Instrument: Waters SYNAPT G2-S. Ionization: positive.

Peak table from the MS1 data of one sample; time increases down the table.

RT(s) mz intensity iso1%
640 596.510 2.1e3 -
640 788.566 5.8e2 36
640 958.694 5.6e2 -
640 785.608 5.6e2 -
640 446.267 3.5e2 -
640 746.548 3.3e2 -
641 552.483 1.6e3 -
641 453.442 5.8e2 -
641 814.597 4.1e2 -
641 556.442 4.0e2 -
641 703.557 3.9e2 -
641 790.589 3.8e2 -
641 551.345 3.3e2 -
641 179.064 3.2e2 -
641 490.290 3.2e2 -
642 447.404 1.4e3 -
642 514.535 9.3e2 -
642 365.137 6.4e2 -
642 163.099 4.2e2 -
642 618.570 4.2e2 -
642 706.518 3.4e2 -
642 765.488 3.3e2 -
642 527.434 3.3e2 -
642 707.511 3.2e2 -
643 635.488 3.6e3 73
643 803.528 2.1e3 56
643 471.286 1.1e3 -
643 787.554 9.0e2 63
643 133.086 6.3e2 -
643 441.327 5.6e2 -
643 744.543 4.9e2 -
643 771.560 3.8e2 -
643 233.078 3.2e2 -
643 459.282 3.2e2 -
644 743.525 1.1e3 49
644 455.349 8.7e2 -
644 721.539 5.4e2 -
644 908.702 3.9e2 55
644 615.385 3.9e2 -
644 172.095 3.4e2 -
644 952.733 3.4e2 -
644 600.470 3.3e2 -
645 759.501 2.8e3 33
645 455.313 1.2e3 29
645 638.482 7.8e2 42
645 706.508 5.1e2 -
645 884.543 4.5e2 -
645 746.569 3.8e2 -
645 603.543 3.5e2 -
645 952.723 3.4e2 -
645 506.186 3.4e2 -
645 305.304 3.3e2 -
647 716.478 1.5e3 33
647 814.580 6.3e2 -
647 703.542 6.0e2 -
647 663.457 6.0e2 -
647 472.290 5.3e2 -
647 793.581 5.1e2 -
647 722.548 4.7e2 -
647 688.521 4.7e2 -
647 675.516 4.4e2 -
647 864.592 4.4e2 -
647 792.671 4.3e2 -
647 618.563 4.2e2 -
647 839.289 4.0e2 97
647 335.125 3.4e2 -
647 511.353 3.2e2 -
648 719.520 1.2e3 -
648 929.713 1.1e3 -
648 705.512 6.0e2 -
648 684.575 4.5e2 -
648 280.099 4.4e2 -
648 385.275 3.9e2 -
648 729.561 3.6e2 -
648 775.585 3.4e2 -
649 721.525 4.5e2 -
649 488.396 4.5e2 -
649 517.338 4.4e2 -
649 605.482 4.3e2 -
649 551.503 3.9e2 -
649 717.501 3.6e2 -
649 821.655 3.5e2 -
649 484.254 3.2e2 -
650 471.288 6.7e2 -
650 661.465 6.5e2 -
650 687.467 3.8e2 -
650 468.389 3.4e2 -
651 715.476 3.1e3 -
651 655.475 2.2e3 28
651 677.438 1.8e3 28
651 671.449 1.8e3 40
651 699.500 1.7e3 49
651 884.664 1.4e3 -
651 656.507 5.2e2 -
651 351.099 4.1e2 -
651 815.609 4.1e2 -
651 283.260 3.9e2 -
651 606.466 3.9e2 -
651 909.795 3.5e2 -
652 650.519 1.9e3 42
652 703.453 1.2e3 31
652 731.521 5.3e2 -
652 677.516 4.2e2 -
652 605.387 3.6e2 -
652 698.597 3.4e2 -
652 776.528 3.3e2 -
652 996.756 3.2e2 -
653 505.446 6.7e2 -
653 522.473 6.3e2 46
653 527.430 5.2e2 -
653 665.014 4.1e2 -
654 719.526 8.1e2 -
654 726.532 7.5e2 -
654 870.657 7.3e2 -
654 240.233 5.4e2 -
654 291.141 3.5e2 -
654 672.541 3.2e2 -
655 668.618 5.1e3 56
655 611.449 9.3e2 48
655 627.424 7.7e2 -
655 720.537 7.5e2 -
655 958.756 5.7e2 -
655 692.491 4.4e2 -
655 714.586 4.3e2 -
655 818.619 3.4e2 -
655 633.497 3.3e2 -
656 840.641 2.5e3 39
656 577.431 4.9e2 -
656 693.526 4.2e2 -
656 482.403 3.6e2 -
656 402.241 3.2e2 -
657 621.449 1.2e3 -
657 605.476 5.8e2 -
657 606.488 4.7e2 -
657 820.562 4.2e2 -
657 952.718 4.2e2 -
657 759.561 3.9e2 -
658 402.360 5.4e2 -
658 236.167 4.9e2 -
658 539.386 3.5e2 -
658 600.513 3.2e2 -
659 445.265 1.0e3 -
659 920.736 7.0e2 59
659 240.232 5.9e2 -
659 656.488 5.2e2 -
659 680.544 5.0e2 -
659 778.518 3.4e2 -
659 551.370 3.4e2 -
660 664.509 3.5e3 62
660 700.571 7.5e2 55
660 594.460 3.7e2 -
660 732.583 3.5e2 -
661 796.616 3.4e3 24
661 732.511 1.2e3 -
661 705.497 5.4e2 -
661 683.511 4.5e2 -
661 703.490 4.5e2 -
661 218.156 3.3e2 -
663 447.346 8.9e2 -
663 537.396 8.7e2 -
663 537.535 8.7e2 35
663 575.494 8.2e2 -
663 553.367 7.0e2 -
663 559.516 6.6e2 -
663 622.454 5.6e2 -
663 439.193 5.4e2 -
663 744.549 4.8e2 -
663 698.555 4.6e2 -
663 556.437 4.4e2 -
663 863.641 4.2e2 53
663 670.561 4.1e2 -
663 423.216 4.0e2 -
663 777.535 3.9e2 -
663 959.751 3.6e2 -
663 789.588 3.6e2 -
663 407.336 3.5e2 -
663 179.064 3.4e2 -
663 639.486 3.3e2 -
663 773.604 3.3e2 -
664 566.389 6.1e2 -
664 552.634 5.9e2 -
664 868.633 5.5e2 -
664 789.599 4.3e2 -
665 523.340 6.3e2 -
665 700.517 4.2e2 -
665 717.505 3.7e2 -
665 377.326 3.5e2 -
666 720.534 5.2e2 -
666 719.509 3.5e2 -
666 511.326 3.2e2 -
667 577.443 4.2e3 32
667 752.588 3.2e3 50
667 383.315 2.5e3 20
667 638.610 1.2e3 42
667 466.535 1.0e3 37
667 761.567 4.8e2 -
667 544.458 4.8e2 -
667 702.535 4.7e2 -
667 748.553 4.2e2 -
667 869.645 4.0e2 -
667 430.393 3.5e2 -
667 1023.777 3.4e2 -
668 572.488 3.5e3 33
668 638.607 1.4e3 37
668 655.470 5.0e2 -
668 814.601 4.2e2 -
669 311.294 5.4e2 -
669 583.409 4.2e2 -
669 771.563 3.9e2 -
669 187.144 3.8e2 -
670 868.648 4.0e2 -
670 732.536 3.5e2 -
671 865.677 3.7e2 -
672 708.560 3.2e3 32
672 736.544 9.4e2 57
672 522.596 8.8e2 -
672 722.504 6.5e2 54
672 733.512 6.0e2 -
672 910.715 4.2e2 -
672 327.078 3.5e2 -
672 788.589 3.2e2 -
673 731.491 2.7e3 -
673 607.390 2.6e3 44
673 721.504 1.6e3 64
673 448.376 1.4e3 -
673 680.480 1.3e3 31
673 708.510 1.0e3 41
673 750.518 4.8e2 -
673 301.075 4.7e2 -
673 150.113 4.3e2 -
673 379.194 4.2e2 -
673 1148.751 3.4e2 -
673 273.166 3.4e2 -
673 399.252 3.3e2 -
674 732.498 2.5e3 24
674 551.329 1.2e3 34
674 495.266 8.3e2 35
674 580.514 8.0e2 28
674 658.504 3.7e2 -
674 954.747 3.4e2 -
674 828.691 3.2e2 -
675 550.414 3.7e2 -
675 534.314 3.5e2 -
675 663.496 3.5e2 -
675 815.573 3.4e2 -
676 814.582 5.7e2 -
676 694.632 5.6e2 -
676 539.384 5.2e2 52
676 908.702 4.9e2 -
676 495.348 4.5e2 -
676 799.619 4.4e2 -
676 818.625 3.8e2 -
677 361.365 1.0e3 -
677 738.576 9.5e2 -
677 826.625 8.3e2 -
677 484.253 3.2e2 -
679 664.535 2.6e3 45
679 621.361 6.9e2 -
679 929.708 5.6e2 -
679 820.647 5.3e2 -
679 689.477 5.1e2 -
679 731.573 4.3e2 -
679 146.980 3.7e2 -
680 473.306 5.7e2 -
680 656.490 4.9e2 -
680 258.277 4.6e2 -
680 709.414 4.0e2 -
680 600.469 3.7e2 -
680 482.406 3.6e2 -
680 334.337 3.4e2 -
680 189.113 3.3e2 -
681 645.462 8.7e2 -
681 489.282 6.0e2 -
681 594.455 4.7e2 -
681 611.183 3.8e2 -
681 678.477 3.8e2 -
681 700.518 3.5e2 -
682 693.529 2.5e3 86
682 612.555 1.6e3 24
682 698.590 3.9e2 -
682 856.727 3.7e2 -
682 151.097 3.5e2 -
682 149.024 3.4e2 -
683 486.305 1.5e3 -
683 421.351 3.6e2 -
683 936.814 3.5e2 -
683 686.553 3.5e2 -
684 732.511 1.3e3 -
684 550.342 7.9e2 -
684 809.572 5.7e2 -
684 746.539 4.0e2 -
684 170.097 3.2e2 -
684 877.657 3.2e2 -
685 312.363 4.4e2 -
685 726.624 4.0e2 -
685 937.825 3.5e2 -
685 724.608 3.3e2 -
685 672.536 3.2e2 -
686 689.486 9.6e2 -
686 499.317 6.0e2 -
686 668.621 5.2e2 -
686 820.651 5.2e2 -
686 703.543 4.5e2 -
686 672.546 4.3e2 -
686 914.667 3.9e2 -
686 399.250 3.3e2 -
686 562.564 3.2e2 -
687 620.506 1.1e3 -
687 733.530 8.0e2 -
687 759.590 4.1e2 -
687 776.625 3.9e2 -
687 990.779 3.7e2 -
687 746.561 3.7e2 -
687 819.600 3.6e2 -
687 773.531 3.5e2 -
687 696.648 3.5e2 -
688 577.335 7.6e2 -
688 814.587 7.5e2 -
688 594.371 5.0e2 -
688 512.415 4.8e2 -
688 689.476 4.3e2 -
688 849.620 3.6e2 -
688 327.199 3.5e2 -
688 745.592 3.5e2 -
688 121.040 3.5e2 -
688 405.334 3.2e2 -
689 489.209 9.3e2 31
689 718.580 5.1e2 -
689 738.562 4.9e2 -
689 512.379 4.8e2 -
689 492.379 4.3e2 -
689 715.481 3.6e2 -
689 179.064 3.6e2 -
689 431.351 3.2e2 -
690 553.392 8.9e2 -
690 745.537 7.6e2 -
690 717.503 6.5e2 -
690 772.529 5.5e2 -
690 740.573 5.1e2 -
690 759.553 4.6e2 -
690 701.531 3.5e2 -
690 959.753 3.4e2 -
692 531.407 7.3e2 -
692 814.568 6.4e2 -
692 695.593 3.9e2 -
692 788.588 3.3e2 -
693 638.393 4.2e2 -
693 594.421 3.4e2 -
693 696.575 3.3e2 -
694 726.534 7.5e2 -
694 638.569 4.1e2 -
694 418.263 3.6e2 -
694 550.422 3.5e2 -
694 744.549 3.5e2 -
695 698.592 4.1e2 -
695 402.240 3.2e2 -
696 682.514 6.3e2 -
696 574.540 4.8e2 -
696 827.615 4.0e2 -
696 148.087 3.4e2 -
696 800.624 3.3e2 -
697 656.492 4.7e2 -
697 866.690 4.6e2 -
697 729.568 4.3e2 46
697 606.471 3.9e2 -
697 746.595 3.6e2 -
697 334.337 3.5e2 -
698 814.578 9.8e2 -
698 731.522 4.8e2 -
698 734.531 3.9e2 -
698 195.123 3.8e2 -
698 165.113 3.2e2 -
699 638.556 7.2e2 -
699 816.581 5.7e2 -
699 771.557 5.6e2 -
699 946.752 5.2e2 -
699 788.582 4.9e2 -
699 745.590 4.5e2 -
699 731.579 4.4e2 -
699 551.340 4.3e2 -
699 700.521 4.3e2 -
699 640.585 3.4e2 -
700 782.602 7.6e2 -
700 787.588 7.0e2 -
700 766.655 3.7e2 -
700 877.650 3.6e2 -
700 920.739 3.2e2 -
700 506.185 3.2e2 -
701 761.577 5.9e2 -
701 791.578 5.1e2 -
701 952.729 4.1e2 -
701 915.681 3.9e2 -
701 540.383 3.8e2 -
702 950.711 7.0e2 -
702 557.409 5.2e2 -
702 764.549 4.8e2 -
702 792.666 3.9e2 -
702 863.640 3.9e2 -
702 743.621 3.7e2 -
702 740.637 3.7e2 -
